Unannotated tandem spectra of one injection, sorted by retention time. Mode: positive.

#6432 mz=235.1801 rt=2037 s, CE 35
strong (>30%): 86.058
medium (5-30%): 166.063 87.071

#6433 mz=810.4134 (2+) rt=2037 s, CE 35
strong (>30%): 737.085 736.394 680.633 679.864 801.763
medium (5-30%): 1164.422 788.058 722.670 1165.514 1065.447

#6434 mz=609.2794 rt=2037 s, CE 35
strong (>30%): 398.218 449.201 397.191 448.227 578.301
medium (5-30%): 195.038 366.298 437.290 369.175 436.246

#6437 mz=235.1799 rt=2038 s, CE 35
strong (>30%): 86.057
medium (5-30%): 166.081 87.058
weak (<5%): 151.017

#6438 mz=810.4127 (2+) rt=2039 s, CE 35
strong (>30%): 736.372 737.141 680.085 802.034 1164.498
medium (5-30%): 788.057 722.646 1165.503 681.055 1221.484

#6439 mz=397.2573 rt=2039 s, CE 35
strong (>30%): 379.162
weak (<5%): 281.162

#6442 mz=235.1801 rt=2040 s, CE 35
strong (>30%): 86.048
medium (5-30%): 166.109 87.054
weak (<5%): 151.149

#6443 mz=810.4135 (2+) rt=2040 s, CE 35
strong (>30%): 736.622 680.110
medium (5-30%): 801.770 1164.531 737.625 788.542 1165.536 723.080 787.802 665.837

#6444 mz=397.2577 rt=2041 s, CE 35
strong (>30%): 379.200
weak (<5%): 281.179

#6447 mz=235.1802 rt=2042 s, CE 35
strong (>30%): 86.046
medium (5-30%): 166.068 87.103

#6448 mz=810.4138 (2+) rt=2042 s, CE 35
strong (>30%): 736.617 680.073
medium (5-30%): 802.044 737.621 1164.404 788.086 681.035 1165.459 665.983 723.069

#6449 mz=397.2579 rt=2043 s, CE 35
strong (>30%): 379.207
weak (<5%): 281.221

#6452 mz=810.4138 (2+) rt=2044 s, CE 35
strong (>30%): 737.111 736.300 680.069 801.964
medium (5-30%): 1164.433 788.065 722.614 666.070 1165.475 680.939

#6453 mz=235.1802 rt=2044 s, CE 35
strong (>30%): 86.051
medium (5-30%): 166.163 87.059

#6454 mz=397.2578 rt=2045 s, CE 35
strong (>30%): 379.219

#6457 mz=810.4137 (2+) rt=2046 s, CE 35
strong (>30%): 736.338 737.050 680.531 679.827 1164.444
medium (5-30%): 666.118 801.732 1165.474 787.855 723.070

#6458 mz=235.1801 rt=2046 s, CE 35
strong (>30%): 86.076
medium (5-30%): 166.089 87.066

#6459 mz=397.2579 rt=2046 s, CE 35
strong (>30%): 379.228

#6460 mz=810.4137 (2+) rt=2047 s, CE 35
strong (>30%): 736.667 802.228 680.145 737.483
medium (5-30%): 1165.492 788.421 681.048 722.749 666.189 1164.422

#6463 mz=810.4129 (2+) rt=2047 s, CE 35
strong (>30%): 736.355 737.135 680.089
medium (5-30%): 1164.467 801.751 722.653 1165.462 787.846 788.576 1065.451

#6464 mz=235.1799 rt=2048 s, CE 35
strong (>30%): 86.065
medium (5-30%): 166.096 87.036
weak (<5%): 151.151

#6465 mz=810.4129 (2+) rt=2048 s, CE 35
strong (>30%): 736.586
medium (5-30%): 680.469 801.839 679.860 737.578 1164.419 1165.500 1065.432 788.495 723.024

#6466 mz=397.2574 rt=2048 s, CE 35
strong (>30%): 379.215

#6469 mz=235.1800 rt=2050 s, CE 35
strong (>30%): 86.035
medium (5-30%): 166.146 87.032
weak (<5%): 151.139

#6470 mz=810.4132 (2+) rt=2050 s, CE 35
strong (>30%): 736.616 680.512
medium (5-30%): 679.835 801.799 737.516 1164.438 1165.438 787.866 722.632 788.566

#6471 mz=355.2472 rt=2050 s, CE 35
strong (>30%): 337.217

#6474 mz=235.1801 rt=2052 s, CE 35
strong (>30%): 86.022
medium (5-30%): 166.090 87.060

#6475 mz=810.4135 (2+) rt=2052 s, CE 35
strong (>30%): 736.625
medium (5-30%): 679.914 680.545 801.794 737.578 1164.501 788.096 666.116 1165.547 722.659

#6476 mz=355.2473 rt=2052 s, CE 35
strong (>30%): 337.217

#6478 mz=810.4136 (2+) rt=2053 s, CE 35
strong (>30%): 736.319 737.143 680.082
medium (5-30%): 1164.472 788.066 666.022 722.663 801.753 1165.483 681.121

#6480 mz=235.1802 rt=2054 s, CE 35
strong (>30%): 86.068
medium (5-30%): 87.053 166.050
weak (<5%): 151.124

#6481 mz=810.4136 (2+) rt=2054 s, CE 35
strong (>30%): 736.589 680.045
medium (5-30%): 801.845 1164.509 737.571 722.612 1165.506 666.152 681.068 787.830

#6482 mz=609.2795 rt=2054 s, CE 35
strong (>30%): 398.249 449.230 448.223 397.183 578.309
medium (5-30%): 195.060 366.248 436.243 437.302 369.328

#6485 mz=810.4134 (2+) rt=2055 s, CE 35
strong (>30%): 737.087 736.301 680.626 679.802
medium (5-30%): 1164.454 722.634 788.084 801.796 1165.526 666.063

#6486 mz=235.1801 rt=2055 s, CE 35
strong (>30%): 86.084
medium (5-30%): 166.072 87.008

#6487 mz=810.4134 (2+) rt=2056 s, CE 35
strong (>30%): 736.378 737.050 680.594 801.770 679.795 1164.507 788.072
medium (5-30%): 666.040 1165.516 723.124

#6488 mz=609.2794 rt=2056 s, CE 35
strong (>30%): 449.246 398.226 448.197 397.260 578.378
medium (5-30%): 195.094 366.241 437.247 365.225 436.276

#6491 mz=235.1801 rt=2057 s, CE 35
strong (>30%): 86.008
medium (5-30%): 166.053 87.088
weak (<5%): 151.085

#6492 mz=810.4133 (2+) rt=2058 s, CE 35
strong (>30%): 737.076 736.340 679.838 680.571 801.757
medium (5-30%): 1164.583 788.136 722.668 1165.560 666.732

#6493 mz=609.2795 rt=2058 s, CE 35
strong (>30%): 398.243 449.257 448.201 397.184 578.300
medium (5-30%): 195.109 366.231 437.229 369.264 368.350

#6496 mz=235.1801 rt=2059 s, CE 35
strong (>30%): 86.048
medium (5-30%): 87.114 166.033
weak (<5%): 151.021

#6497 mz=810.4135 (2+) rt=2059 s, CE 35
strong (>30%): 737.028 736.292 679.906 802.040 680.540
medium (5-30%): 1164.395 722.667 788.163 1165.478 666.127

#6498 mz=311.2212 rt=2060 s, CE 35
strong (>30%): 293.220
medium (5-30%): 275.229
weak (<5%): 249.301 163.177

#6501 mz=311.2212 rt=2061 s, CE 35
strong (>30%): 293.229
medium (5-30%): 294.297 275.283
weak (<5%): 249.315 282.023 246.196 163.132 267.967 209.221 284.122

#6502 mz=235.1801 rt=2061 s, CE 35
strong (>30%): 86.082
medium (5-30%): 166.107 87.130

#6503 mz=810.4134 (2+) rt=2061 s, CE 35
strong (>30%): 737.006 680.456 802.467 801.810 736.304
medium (5-30%): 679.812 1165.525 1164.468 788.191 666.192

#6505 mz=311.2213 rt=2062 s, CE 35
strong (>30%): 293.201
medium (5-30%): 275.229
weak (<5%): 294.247 249.275 282.107 246.081 267.944 208.960 163.128 211.233

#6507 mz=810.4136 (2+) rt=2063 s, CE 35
strong (>30%): 736.637 680.077
medium (5-30%): 737.582 1164.592 801.810 722.694 666.081 681.031 1165.518 788.584

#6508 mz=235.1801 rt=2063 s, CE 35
strong (>30%): 86.048
medium (5-30%): 166.051

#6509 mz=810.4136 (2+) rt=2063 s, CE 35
strong (>30%): 736.703 680.163 802.538 801.890
medium (5-30%): 737.504 1165.442 722.747 788.630 666.184 1164.479

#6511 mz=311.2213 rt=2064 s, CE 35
strong (>30%): 293.181
medium (5-30%): 294.275 275.171
weak (<5%): 249.245 282.087 163.199 246.081 267.957 209.205

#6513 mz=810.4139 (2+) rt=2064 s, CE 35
strong (>30%): 736.384 737.122 680.565 679.766
medium (5-30%): 1164.433 788.140 1165.424 801.791 723.092 793.635

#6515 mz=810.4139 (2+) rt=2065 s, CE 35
strong (>30%): 737.071 680.458 736.374 801.824 802.505
medium (5-30%): 1165.465 679.836 1164.430 666.177 722.660

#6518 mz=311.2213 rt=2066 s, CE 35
strong (>30%): 293.219
medium (5-30%): 275.192
weak (<5%): 294.204 249.311 282.045 246.084 267.945 209.086

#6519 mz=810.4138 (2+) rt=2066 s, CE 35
strong (>30%): 736.337 737.130 680.036
medium (5-30%): 1164.425 801.861 788.045 666.081 1165.431 722.640 681.032

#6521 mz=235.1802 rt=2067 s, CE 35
strong (>30%): 86.083 166.088 87.069
medium (5-30%): 151.131
weak (<5%): 221.185

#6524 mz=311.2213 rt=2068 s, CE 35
strong (>30%): 293.195
medium (5-30%): 275.211 294.266
weak (<5%): 282.067 249.229 267.973 246.067 163.157 211.199 284.013

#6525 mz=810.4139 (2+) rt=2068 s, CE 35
strong (>30%): 736.622 680.553
medium (5-30%): 679.796 1164.491 737.616 722.653 801.734 666.003 1165.514 787.851

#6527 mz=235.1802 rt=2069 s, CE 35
strong (>30%): 86.066 166.055 87.068
medium (5-30%): 151.093
weak (<5%): 221.209

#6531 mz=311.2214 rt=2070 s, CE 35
strong (>30%): 293.184
medium (5-30%): 294.195 275.209
weak (<5%): 282.015 246.102 249.256 268.082 209.162 284.118 247.061

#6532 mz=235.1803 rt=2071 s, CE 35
strong (>30%): 86.056 166.083 87.068
medium (5-30%): 151.070
weak (<5%): 221.191

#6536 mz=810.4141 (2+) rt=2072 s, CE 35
strong (>30%): 736.584 680.048
medium (5-30%): 737.578 1164.496 666.034 801.773 722.674 1165.485 681.035 1065.467

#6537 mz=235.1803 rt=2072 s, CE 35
strong (>30%): 86.018
medium (5-30%): 166.094 87.083

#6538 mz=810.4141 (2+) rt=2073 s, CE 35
strong (>30%): 736.775 801.882
medium (5-30%): 680.577 679.889 1164.504 802.554 666.198 1165.460 788.597 723.090

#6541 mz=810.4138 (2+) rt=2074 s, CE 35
strong (>30%): 736.583 680.051
medium (5-30%): 737.509 1164.448 801.796 666.079 722.657 1165.513 788.575 1221.545

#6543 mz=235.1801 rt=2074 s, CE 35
strong (>30%): 86.064
medium (5-30%): 166.159
weak (<5%): 87.057 151.142

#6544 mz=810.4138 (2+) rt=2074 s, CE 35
strong (>30%): 736.659 680.179 801.887 802.522
medium (5-30%): 737.483 666.160 1165.526 722.704 1164.457 788.636

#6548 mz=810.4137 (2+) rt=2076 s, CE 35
strong (>30%): 736.339 737.096 680.057 1164.427
medium (5-30%): 788.080 801.848 666.118 722.612 681.025 1165.465

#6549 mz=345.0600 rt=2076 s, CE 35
strong (>30%): 313.063 330.049
medium (5-30%): 314.088 331.077
weak (<5%): 240.268 241.264 327.371 285.142

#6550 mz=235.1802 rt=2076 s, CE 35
strong (>30%): 86.048 166.060 87.063
medium (5-30%): 151.107
weak (<5%): 221.136

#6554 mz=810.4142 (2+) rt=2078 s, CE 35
strong (>30%): 736.424 737.091 679.835 680.545
medium (5-30%): 1164.488 801.744 1165.546 787.829 788.623 1065.491

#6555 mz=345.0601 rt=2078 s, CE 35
strong (>30%): 313.061 330.059
medium (5-30%): 314.081 331.110
weak (<5%): 327.244

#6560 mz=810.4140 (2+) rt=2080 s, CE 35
strong (>30%): 737.027 736.274 679.782 680.605 1164.468
medium (5-30%): 801.786 666.062 1165.473 787.840 1221.490

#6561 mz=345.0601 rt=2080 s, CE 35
strong (>30%): 313.046 330.021
medium (5-30%): 314.082 331.063
weak (<5%): 327.162 326.095 285.178

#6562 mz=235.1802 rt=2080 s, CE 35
strong (>30%): 86.083 166.081 87.094
medium (5-30%): 151.000
weak (<5%): 221.165

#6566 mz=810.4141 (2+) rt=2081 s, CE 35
strong (>30%): 736.586 679.860
medium (5-30%): 680.536 737.545 1164.419 1165.473 666.080 788.579 801.651 1065.417

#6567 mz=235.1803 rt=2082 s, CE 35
strong (>30%): 86.058
medium (5-30%): 166.107 87.056
weak (<5%): 151.060

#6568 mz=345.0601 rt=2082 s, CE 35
strong (>30%): 313.089 330.070
medium (5-30%): 314.123
weak (<5%): 331.127 327.216

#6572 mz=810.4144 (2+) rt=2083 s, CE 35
strong (>30%): 736.392 737.027 679.861 680.521
medium (5-30%): 1164.443 788.157 801.812 1165.493 1221.470 1065.479

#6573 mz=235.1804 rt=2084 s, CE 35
strong (>30%): 86.031
medium (5-30%): 166.093 87.077

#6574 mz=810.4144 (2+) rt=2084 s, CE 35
strong (>30%): 737.033 680.444 736.351 802.475 801.774
medium (5-30%): 679.825 1164.468 1165.566 788.158 723.189

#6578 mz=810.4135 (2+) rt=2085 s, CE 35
strong (>30%): 736.599
medium (5-30%): 679.796 680.417 1164.479 737.551 788.122 666.092 801.763 1165.513 1221.572

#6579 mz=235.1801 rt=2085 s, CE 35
strong (>30%): 86.046
medium (5-30%): 166.028 87.050

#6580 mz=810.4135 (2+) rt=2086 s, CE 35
strong (>30%): 736.990 680.344 736.343 801.829 802.541
medium (5-30%): 1165.502 1164.426 722.794 788.714 666.535

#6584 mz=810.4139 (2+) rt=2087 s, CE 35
strong (>30%): 736.459 737.195 679.857 680.534
medium (5-30%): 1164.435 787.833 1165.490 801.713 665.833 1065.456

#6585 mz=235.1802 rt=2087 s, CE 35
strong (>30%): 86.072
medium (5-30%): 166.118

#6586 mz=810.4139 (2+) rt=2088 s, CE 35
strong (>30%): 736.764 802.494 680.665 737.519
medium (5-30%): 1165.543 680.024 788.554 723.158 801.857 666.197

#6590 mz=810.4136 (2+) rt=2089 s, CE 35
strong (>30%): 736.568 680.488
medium (5-30%): 679.786 1164.438 737.508 801.749 788.060 666.062 1165.479 723.123

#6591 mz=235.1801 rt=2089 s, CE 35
strong (>30%): 86.012
medium (5-30%): 166.036 87.103

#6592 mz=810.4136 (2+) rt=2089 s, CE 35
strong (>30%): 737.017 736.361 680.595 801.823 679.907 802.530
medium (5-30%): 1164.477 1165.509 722.677 788.651

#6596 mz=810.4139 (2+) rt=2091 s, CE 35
strong (>30%): 736.342 737.068 680.095 1164.453
medium (5-30%): 801.729 666.035 1165.534 681.134 787.807 723.121

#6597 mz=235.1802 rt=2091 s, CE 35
strong (>30%): 86.030
medium (5-30%): 166.081 87.123

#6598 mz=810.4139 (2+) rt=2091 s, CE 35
strong (>30%): 737.071 680.211 802.249
medium (5-30%): 736.374 1165.492 722.747 788.271 1164.488 666.167 681.043

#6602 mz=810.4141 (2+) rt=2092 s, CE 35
strong (>30%): 736.388 737.046 679.856 680.555
medium (5-30%): 1164.525 666.060 788.077 1165.461 1065.380 723.081

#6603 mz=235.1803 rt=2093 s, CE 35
strong (>30%): 86.033
medium (5-30%): 87.017 166.132
weak (<5%): 151.164

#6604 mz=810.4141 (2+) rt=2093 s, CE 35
strong (>30%): 736.678 680.364 802.491
medium (5-30%): 737.500 801.787 1165.392 722.726 788.649 1164.427 666.527

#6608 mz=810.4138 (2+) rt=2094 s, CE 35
strong (>30%): 736.281 680.106 736.890 737.503 1164.413
medium (5-30%): 788.078 801.733 1165.500 722.602 665.860

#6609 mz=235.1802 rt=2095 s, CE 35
strong (>30%): 86.034
medium (5-30%): 166.107 87.111
weak (<5%): 151.066

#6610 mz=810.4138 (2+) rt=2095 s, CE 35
strong (>30%): 737.022 736.353 801.846 680.486 679.836 802.529
medium (5-30%): 1164.471 1165.512 666.112 722.675

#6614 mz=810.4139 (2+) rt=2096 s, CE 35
strong (>30%): 736.308 680.036 736.914 1164.409 788.070 737.574
medium (5-30%): 801.905 666.111 722.629 1165.486

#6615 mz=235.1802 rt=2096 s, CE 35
strong (>30%): 86.068
medium (5-30%): 166.095

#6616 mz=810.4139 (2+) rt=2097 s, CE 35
strong (>30%): 736.797 680.493 802.563
medium (5-30%): 801.823 1165.424 737.612 679.786 666.195 788.680 1164.422

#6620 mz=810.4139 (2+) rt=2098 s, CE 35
strong (>30%): 736.609 680.060
medium (5-30%): 1164.448 737.596 801.726 666.097 681.014 788.496 723.092 1165.487

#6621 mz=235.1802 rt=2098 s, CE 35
strong (>30%): 86.075
medium (5-30%): 166.031 87.051
weak (<5%): 151.051

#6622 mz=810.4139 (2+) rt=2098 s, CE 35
strong (>30%): 736.683 680.472 801.872 802.519
medium (5-30%): 679.848 737.511 1164.410 1165.514 666.200 788.537

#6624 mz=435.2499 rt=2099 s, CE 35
strong (>30%): 337.259 417.106
medium (5-30%): 263.222 416.495 245.212
weak (<5%): 173.078 155.009

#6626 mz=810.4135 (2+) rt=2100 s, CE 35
strong (>30%): 736.370 737.039 680.493 679.788
medium (5-30%): 1164.492 788.055 801.756 722.516 1165.501 1221.485

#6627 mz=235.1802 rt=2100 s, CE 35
strong (>30%): 86.057
medium (5-30%): 166.144 87.120

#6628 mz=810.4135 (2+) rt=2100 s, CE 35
strong (>30%): 737.041 680.162 736.342 801.813 802.536
medium (5-30%): 1164.480 1165.500 788.115 722.703 666.146

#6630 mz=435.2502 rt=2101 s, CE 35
strong (>30%): 337.260 416.949
medium (5-30%): 263.205 245.247
weak (<5%): 155.129 172.988 361.047

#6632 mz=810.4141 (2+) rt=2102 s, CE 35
strong (>30%): 736.613
medium (5-30%): 679.899 680.512 1164.454 737.585 722.675 1165.538 787.799 788.595 802.117

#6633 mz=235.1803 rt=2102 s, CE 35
strong (>30%): 86.025
medium (5-30%): 166.053
weak (<5%): 167.159

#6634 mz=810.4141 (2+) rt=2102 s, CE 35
strong (>30%): 737.099 680.549 736.447 802.539 801.926
medium (5-30%): 1165.524 679.854 666.123 788.278 722.775

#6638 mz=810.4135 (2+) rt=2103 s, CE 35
strong (>30%): 736.595 680.041
medium (5-30%): 1164.382 788.091 737.600 722.610 1165.506 681.008 802.052 665.888

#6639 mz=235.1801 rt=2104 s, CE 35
strong (>30%): 86.033
medium (5-30%): 166.092
weak (<5%): 151.079

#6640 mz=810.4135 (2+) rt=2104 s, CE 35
strong (>30%): 736.702 680.165 801.836 802.538
medium (5-30%): 1165.552 737.501 666.143 1164.524 722.824 788.209

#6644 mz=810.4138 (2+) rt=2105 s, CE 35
strong (>30%): 736.594 680.102
medium (5-30%): 1164.464 737.569 722.634 1165.535 801.733 788.673 787.843 1065.480

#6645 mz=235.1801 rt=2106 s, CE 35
strong (>30%): 86.049
medium (5-30%): 87.072 166.147

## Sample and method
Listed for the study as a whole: Jatropha curcas, blank sample
Mass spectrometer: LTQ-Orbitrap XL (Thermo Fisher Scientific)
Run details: organism: Jatropha curcas; tissue: fruit; isolate: KDRI2022_SE15_JC0001; dev stage: stage 1 (female flower-buds)
Data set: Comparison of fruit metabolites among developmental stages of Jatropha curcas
